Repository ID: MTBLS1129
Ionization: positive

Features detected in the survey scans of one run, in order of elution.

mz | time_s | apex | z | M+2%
808.590 | 232 | 2.8e3 | - | -
950.560 | 232 | 6.3e3 | - | -
728.887 | 232 | 3.5e3 | - | -
902.452 | 232 | 2.9e3 | - | -
906.817 | 233 | 3.1e3 | 3 | -
782.338 | 233 | 3.0e3 | - | -
734.569 | 233 | 3.6e3 | 1 | -
878.664 | 234 | 3.8e3 | - | -
688.874 | 234 | 4.3e3 | - | -
918.154 | 234 | 3.9e3 | - | -
724.395 | 234 | 2.9e3 | - | -
255.945 | 235 | 1.4e4 | - | -
399.770 | 235 | 3.6e3 | - | -
884.145 | 235 | 4.4e3 | 3 | -
923.086 | 235 | 2.7e3 | - | -
663.612 | 235 | 5.5e3 | - | -
663.361 | 235 | 4.2e3 | 2 | -
699.133 | 235 | 3.4e3 | - | -
931.842 | 235 | 2.8e3 | - | -
782.568 | 236 | 5.5e3 | - | -
783.925 | 236 | 3.2e3 | - | -
834.439 | 236 | 3.8e3 | - | -
801.414 | 236 | 3.5e3 | - | -
808.588 | 236 | 3.5e3 | - | -
774.765 | 236 | 3.4e3 | - | -
924.550 | 236 | 3.3e3 | - | -
703.669 | 236 | 5.5e3 | - | -
962.262 | 236 | 3.0e3 | - | -
786.598 | 237 | 8.4e3 | - | -
783.415 | 237 | 4.7e3 | - | -
946.376 | 238 | 5.7e3 | - | -
797.216 | 238 | 5.7e3 | - | -
760.584 | 239 | 1.3e4 | - | -
797.107 | 239 | 6.9e3 | - | -
282.907 | 240 | 3.7e3 | - | -
256.954 | 240 | 2.8e3 | - | -
946.502 | 240 | 4.9e3 | - | -
946.629 | 240 | 2.9e3 | - | -
721.388 | 240 | 5.4e3 | - | -
787.610 | 240 | 4.5e3 | - | -
714.710 | 240 | 3.5e3 | - | -
273.955 | 241 | 1.0e4 | - | -
688.548 | 241 | 4.8e3 | - | -
756.549 | 241 | 3.5e3 | - | -
794.423 | 242 | 3.6e3 | - | -
841.451 | 243 | 4.3e3 | - | -
414.336 | 243 | 6.7e3 | - | -
934.486 | 243 | 3.1e3 | - | -
835.967 | 244 | 4.1e3 | - | -
890.653 | 244 | 3.1e3 | - | -
256.954 | 245 | 2.7e3 | - | -
948.782 | 246 | 9.7e3 | - | -
508.308 | 246 | 2.8e3 | - | -
917.578 | 246 | 2.7e3 | - | -
758.654 | 246 | 3.4e3 | - | -
282.903 | 246 | 3.3e3 | - | -
786.603 | 247 | 6.4e3 | - | -
788.607 | 247 | 2.9e3 | - | -
942.831 | 247 | 2.7e3 | - | -
296.117 | 247 | 4.2e3 | - | -
552.337 | 248 | 3.3e3 | - | -
833.971 | 248 | 2.8e3 | - | -
805.370 | 248 | 2.8e3 | - | -
299.111 | 248 | 7.1e3 | - | -
808.581 | 248 | 4.1e3 | - | -
988.650 | 248 | 8.1e3 | - | -
833.466 | 249 | 3.6e3 | - | -
833.215 | 249 | 2.8e3 | - | -
884.474 | 249 | 2.7e3 | - | -
375.233 | 250 | 2.8e3 | - | -
786.597 | 250 | 5.0e3 | - | -
249.915 | 252 | 2.8e3 | - | -
213.145 | 252 | 3.9e3 | - | -
861.731 | 252 | 3.5e3 | 2 | -
471.184 | 252 | 1.6e4 | 1 | -
861.988 | 252 | 3.7e3 | - | -
255.942 | 253 | 1.5e4 | - | -
357.139 | 253 | 3.6e3 | - | -
307.178 | 254 | 6.6e3 | - | -
56.966 | 254 | 2.7e3 | - | -
274.965 | 254 | 2.7e3 | - | -
782.569 | 255 | 3.0e3 | - | -
932.754 | 255 | 4.0e3 | - | -
846.953 | 255 | 3.4e3 | - | -
851.703 | 256 | 1.6e4 | - | -
786.725 | 256 | 3.4e3 | - | -
147.040 | 256 | 2.8e3 | - | -
929.309 | 256 | 1.7e4 | - | -
786.575 | 256 | 7.6e3 | - | -
290.075 | 256 | 7.1e3 | - | -
930.939 | 256 | 3.5e3 | - | -
730.176 | 256 | 3.5e3 | - | -
730.318 | 256 | 3.0e3 | - | -
356.076 | 256 | 2.8e3 | - | -
247.244 | 256 | 1.7e4 | - | -
292.073 | 256 | 3.9e3 | - | -
479.141 | 257 | 2.2e4 | 1 | 106
851.868 | 257 | 1.4e4 | - | -
852.037 | 257 | 9.0e3 | - | -
929.493 | 257 | 8.7e3 | - | -
852.204 | 257 | 3.8e3 | - | -
439.163 | 257 | 3.7e3 | - | -
202.215 | 258 | 7.6e3 | - | -
353.230 | 258 | 4.3e3 | - | -
852.118 | 259 | 3.3e3 | - | -
256.954 | 260 | 3.2e3 | - | -
918.311 | 260 | 3.2e3 | - | -
199.184 | 261 | 1.0e4 | - | -
262.236 | 261 | 6.1e3 | - | -
256.951 | 262 | 3.2e3 | - | -
255.945 | 263 | 1.5e4 | - | -
323.080 | 263 | 2.7e3 | - | -
245.138 | 264 | 6.6e3 | - | -
163.075 | 264 | 3.8e3 | - | -
226.215 | 264 | 3.3e3 | - | -
246.151 | 264 | 1.4e4 | - | -
70.012 | 264 | 2.8e3 | - | -
786.599 | 265 | 3.2e3 | - | -
627.530 | 265 | 2.9e3 | 1 | -
851.867 | 265 | 3.0e3 | - | -
210.185 | 265 | 3.1e3 | - | -
929.132 | 266 | 4.7e3 | - | -
255.942 | 267 | 1.5e4 | - | -
187.055 | 267 | 2.8e3 | - | -
282.907 | 268 | 4.3e3 | - | -
219.896 | 270 | 3.7e3 | - | -
192.137 | 270 | 3.0e3 | - | -
280.099 | 271 | 7.8e3 | - | -
282.907 | 272 | 4.2e3 | - | -
353.144 | 272 | 2.7e3 | - | -
171.992 | 272 | 3.7e3 | - | -
181.121 | 272 | 3.1e3 | - | -
236.999 | 273 | 3.3e3 | - | -
557.221 | 274 | 4.0e3 | - | -
249.915 | 275 | 2.6e3 | - | -
287.173 | 276 | 1.0e4 | - | -
265.190 | 276 | 3.5e3 | - | -
301.075 | 277 | 4.9e3 | - | -
274.965 | 277 | 2.7e3 | - | -
367.135 | 277 | 9.3e3 | 1 | -
231.907 | 277 | 6.7e3 | - | -
261.110 | 277 | 4.4e3 | - | -
250.177 | 278 | 6.6e3 | - | -
141.982 | 280 | 4.1e3 | - | -
255.945 | 280 | 1.8e4 | - | -
232.927 | 280 | 9.8e3 | - | -
362.192 | 280 | 5.4e3 | - | -
271.188 | 282 | 9.0e3 | - | -
219.896 | 282 | 4.1e3 | - | -
260.922 | 282 | 2.7e3 | - | -
344.213 | 283 | 4.2e3 | - | -
786.596 | 283 | 2.8e3 | - | -
308.125 | 284 | 5.3e3 | - | -
219.899 | 284 | 4.0e3 | - | -
256.951 | 284 | 3.6e3 | - | -
255.942 | 285 | 1.6e4 | - | -
147.035 | 285 | 2.9e3 | - | -
261.110 | 286 | 3.3e3 | - | -
156.041 | 286 | 5.5e3 | 2 | -
236.999 | 286 | 3.3e3 | - | -
359.290 | 287 | 6.7e3 | 1 | -
165.046 | 287 | 4.2e3 | - | -
260.925 | 287 | 2.6e3 | - | -
73.531 | 288 | 3.0e3 | - | -
256.954 | 289 | 3.5e3 | - | -
353.155 | 290 | 6.5e3 | - | -
309.131 | 291 | 1.6e4 | 1 | -
169.045 | 291 | 5.0e3 | - | -
249.915 | 291 | 2.8e3 | - | -
208.943 | 291 | 4.3e3 | - | -
255.157 | 292 | 4.0e3 | - | -
274.965 | 292 | 2.7e3 | - | -
260.922 | 293 | 2.7e3 | - | -
350.142 | 293 | 2.8e3 | - | -
256.263 | 294 | 3.7e3 | - | -
171.140 | 294 | 3.3e3 | - | -
256.954 | 294 | 3.5e3 | - | -
282.907 | 295 | 4.3e3 | - | -
130.966 | 295 | 2.2e4 | - | -
219.899 | 295 | 3.8e3 | - | -
219.896 | 296 | 4.1e3 | - | -
318.299 | 296 | 4.0e3 | - | -
176.971 | 296 | 3.4e3 | - | -
260.925 | 296 | 2.9e3 | - | -
188.917 | 297 | 2.7e3 | - | -
344.219 | 298 | 4.1e3 | - | -
149.022 | 298 | 2.7e3 | - | -
82.014 | 299 | 4.2e3 | - | -
282.903 | 299 | 4.1e3 | - | -
614.182 | 299 | 4.1e3 | 1 | -
358.227 | 299 | 3.3e3 | - | -
288.291 | 299 | 1.0e4 | 1 | -
385.304 | 299 | 9.2e3 | 1 | -
245.080 | 299 | 5.3e3 | - | -
236.999 | 299 | 3.2e3 | - | -
215.092 | 299 | 4.3e3 | - | -
414.297 | 300 | 4.9e3 | - | -
316.057 | 301 | 1.2e4 | - | -
280.100 | 301 | 9.3e3 | - | -
100.112 | 301 | 3.4e3 | - | -
